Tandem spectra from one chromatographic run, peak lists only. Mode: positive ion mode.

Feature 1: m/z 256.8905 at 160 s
mz	Height
110.0716	100.0
115.9659	29.7
135.0511	31.9
136.0829	45.3
141.0983	47.0
155.9248	31.0
156.0747	38.8
166.1161	30.6
166.9123	33.6
177.0755	58.6
184.1273	30.6
185.1116	35.8
198.9373	32.3
200.0617	30.6
207.0809	31.5
213.9270	46.1
218.1187	33.2
218.9378	69.4
228.0583	33.2
231.9347	31.0
234.9385	37.1
236.9473	37.5

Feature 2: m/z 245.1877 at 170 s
mz	Height
104.0268	37.0
110.0677	39.7
116.0388	40.2
120.0837	100.0
129.1025	60.3
130.1045	36.4
136.0052	56.0
137.0428	37.0
144.0521	35.3
150.0247	37.5
151.0479	50.5
154.0174	62.5
154.0566	36.4
161.9690	35.9
170.0613	55.4
175.1178	41.3
177.0344	37.5
186.9575	35.9
188.9985	39.7
200.0430	36.4
207.0502	38.0
221.1093	35.3

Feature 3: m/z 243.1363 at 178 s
mz	Height
102.0510	39.4
105.9969	34.1
110.0718	100.0
116.0669	33.5
120.0781	60.6
124.0060	35.3
126.0240	32.3
127.0932	32.9
129.1024	32.9
130.0704	43.5
132.1028	69.4
136.0080	38.8
137.0634	34.7
139.0796	42.9
139.9988	44.1
149.9857	38.8
155.1181	37.6
170.0769	35.9
171.0125	37.6
189.0450	36.5
191.1249	35.9
222.0275	33.5

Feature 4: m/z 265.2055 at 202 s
mz	Height
110.0969	44.4
112.1096	36.1
117.0680	36.7
122.0225	43.8
126.0565	40.2
129.1069	39.1
130.0675	37.9
159.9213	42.0
186.0904	34.9
195.0685	34.9
196.0872	35.5
198.1567	82.2
205.1651	34.9
207.1579	63.9
215.1776	37.3
223.1738	37.9
227.0646	35.5
229.0512	37.3
230.0855	46.8
233.0623	42.0
235.1739	100.0
236.9539	46.1

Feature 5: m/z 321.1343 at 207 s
mz	Height
105.0095	15.6
111.0218	17.4
120.0813	41.4
121.0702	16.5
122.0269	17.2
134.0238	15.6
135.0812	15.3
143.0007	27.4
167.0108	15.3
179.0346	16.7
187.0569	23.3
189.0651	16.5
191.9705	33.3
195.9228	16.5
205.9712	15.8
222.8884	16.3
226.9476	15.6
227.9772	16.1
240.0537	18.1
244.1040	15.8
262.0721	15.8
321.1355	100.0

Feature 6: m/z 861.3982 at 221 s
mz	Height
219.1074	27.2
290.1767	30.6
381.2060	28.4
419.2138	28.4
509.7274	27.2
604.2676	28.4
647.1897	29.3
657.0237	28.0
677.3492	29.3
728.8994	32.3
785.9346	30.2
790.3093	30.6
805.1319	35.3
843.6317	27.6
845.5924	28.9
849.4337	29.3
852.4352	39.2
853.3674	72.4
853.8594	29.3
858.4609	44.0
859.6381	27.6
861.4049	100.0

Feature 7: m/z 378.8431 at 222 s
mz	Height
110.0686	55.8
120.0823	97.2
130.0678	100.0
136.0759	90.0
158.1344	39.8
248.0984	42.5
267.1352	47.0
270.1919	38.7
291.1335	39.8
294.9010	56.3
298.1433	47.5
300.1074	43.7
315.0098	39.8
315.1418	44.8
315.8194	40.9
322.1903	60.2
328.1116	39.8
328.1909	42.0
329.8151	44.2
329.8841	39.2
344.1317	60.8
354.1369	39.2

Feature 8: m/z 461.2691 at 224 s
mz	Height
120.0841	18.1
129.0997	33.4
133.0864	100.0
144.0764	56.7
145.0811	20.7
157.0601	15.5
166.0904	44.7
177.1134	17.1
188.1035	22.8
216.1040	13.1
235.1210	14.0
237.1333	15.3
273.1298	12.9
303.1501	14.8
326.1606	15.3
343.1649	32.4
346.9585	17.2
383.0851	15.3
391.0924	14.3
391.1947	13.8
399.1507	16.6
431.4655	12.8

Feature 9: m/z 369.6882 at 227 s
mz	Height
110.0698	78.5
115.0953	37.1
120.0806	48.8
121.0853	31.7
143.1292	31.7
149.0634	33.2
173.1245	55.1
187.1447	44.9
199.0917	39.5
235.1180	31.7
248.0861	34.6
280.1432	100.0
280.8751	55.1
282.1039	37.1
287.0694	32.7
292.9142	43.9
305.9219	35.1
315.1241	38.0
328.1405	36.6
334.8657	32.7
349.8508	62.9
364.6662	34.6

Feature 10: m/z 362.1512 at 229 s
mz	Height
104.0541	45.9
132.1023	48.5
143.0491	86.6
181.0963	57.7
185.0582	86.1
203.0640	56.2
224.0309	53.1
244.0729	42.8
251.0577	44.3
261.1045	62.3
269.1091	51.0
270.1108	66.0
279.1133	100.0
284.1447	51.5
310.9200	53.1
314.1498	42.8
324.8752	43.3
327.1323	62.9
339.1646	50.0
346.6509	42.3
348.1479	59.8
353.1572	48.5

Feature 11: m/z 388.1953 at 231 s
mz	Height
110.0739	20.1
120.0822	100.0
121.0846	31.0
126.0699	22.8
166.0615	30.4
167.0949	21.3
189.0489	25.8
201.1244	24.6
207.1252	28.6
235.1215	44.7
248.1316	21.3
266.9402	22.5
277.0986	43.5
290.8971	23.1
292.1248	20.1
299.8940	24.0
332.1254	21.9
341.1665	21.0
358.1689	21.3
373.7203	23.1
382.1528	23.4
383.1552	22.5

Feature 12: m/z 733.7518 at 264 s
mz	Height
131.0681	51.7
133.0871	100.0
144.0951	40.3
155.0998	84.1
166.0909	38.6
188.1014	76.1
210.1197	41.5
219.1261	51.1
221.1365	40.9
232.1435	37.5
235.7929	38.1
251.8099	42.6
254.1492	48.9
263.1409	44.3
287.1819	39.8
294.1943	38.6
298.1743	58.0
309.1674	42.6
323.8552	37.5
333.1925	42.0
437.2516	38.1
649.7592	38.1

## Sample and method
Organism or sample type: Homo sapiens
Acquired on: maXis
Study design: Mucus samples from cystic fibrosis patients (paired lung and sinus), non-CF sinusitis patients and healthy controls were profiled by LC-MS/MS. The design allows comparing sample site (lung vs sinus) within patients.
Preparation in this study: Mucus samples analysed by UPLC-MS/MS on a maXis QTOF instrument.
Material: sinus mucus
Dataset: CF sinusitis samples
